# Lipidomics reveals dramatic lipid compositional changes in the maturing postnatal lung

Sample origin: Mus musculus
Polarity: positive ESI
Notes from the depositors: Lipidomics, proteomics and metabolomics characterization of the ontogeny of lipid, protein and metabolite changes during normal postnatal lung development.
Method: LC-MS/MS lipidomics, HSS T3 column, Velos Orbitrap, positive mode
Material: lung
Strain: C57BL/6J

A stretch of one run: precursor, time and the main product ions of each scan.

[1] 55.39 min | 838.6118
peak(653.6513, 11)
peak(262.0558, 4)
peak(186.0000, 17)
peak(184.9796, 33)
peak(184.0264, 100)

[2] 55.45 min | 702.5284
peak(512.9587, 6)
peak(366.2675, 8)
peak(365.2601, 8)
peak(364.2599, 11)
peak(339.2782, 54)
peak(338.2753, 100)
peak(337.2726, 43)
peak(314.3762, 6)
peak(184.0724, 26)
peak(168.9844, 6)

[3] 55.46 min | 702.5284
peak(684.5616, 30)
peak(561.5565, 22)
peak(389.2784, 4)
peak(366.2460, 56)
peak(365.2385, 100)
peak(364.2662, 65)
peak(339.2553, 22)
peak(338.2421, 28)
peak(337.2900, 17)

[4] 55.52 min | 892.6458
peak(874.5792, 11)
peak(835.5023, 4)
peak(834.6530, 26)
peak(833.9816, 5)
peak(832.7207, 4)
peak(707.5859, 100)

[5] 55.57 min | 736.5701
peak(186.0764, 11)
peak(185.0757, 25)
peak(184.0722, 100)
peak(124.9992, 3)

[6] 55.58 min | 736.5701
peak(186.0479, 13)
peak(185.0114, 27)
peak(184.0119, 100)

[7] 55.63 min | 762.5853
peak(186.0073, 11)
peak(185.0044, 27)
peak(184.0185, 100)

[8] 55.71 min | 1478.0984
peak(800.7782, 23)
peak(787.5780, 30)
peak(774.7097, 28)
peak(761.6428, 100)
peak(760.6458, 43)
peak(735.4692, 26)
peak(720.6757, 24)
peak(718.5662, 28)
peak(693.5498, 26)
peak(692.5753, 29)

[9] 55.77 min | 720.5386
peak(580.2076, 4)
peak(579.5474, 100)
peak(578.5785, 14)
peak(577.5545, 10)

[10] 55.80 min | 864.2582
peak(829.2621, 13)
peak(815.1001, 42)
peak(503.0347, 17)
peak(445.1501, 11)
peak(429.0569, 21)
peak(370.9894, 21)
peak(355.0265, 63)
peak(281.0936, 13)
peak(185.0222, 21)
peak(183.9771, 100)

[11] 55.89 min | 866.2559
peak(831.1351, 38)
peak(817.2625, 100)
peak(816.4347, 21)
peak(681.6355, 34)
peak(504.9106, 22)
peak(503.1567, 18)
peak(357.0673, 37)
peak(356.0477, 26)
peak(355.0578, 63)
peak(184.0580, 22)

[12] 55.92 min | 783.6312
peak(765.6918, 22)
peak(724.5067, 23)
peak(600.6277, 5)
peak(184.9631, 3)
peak(184.0013, 100)
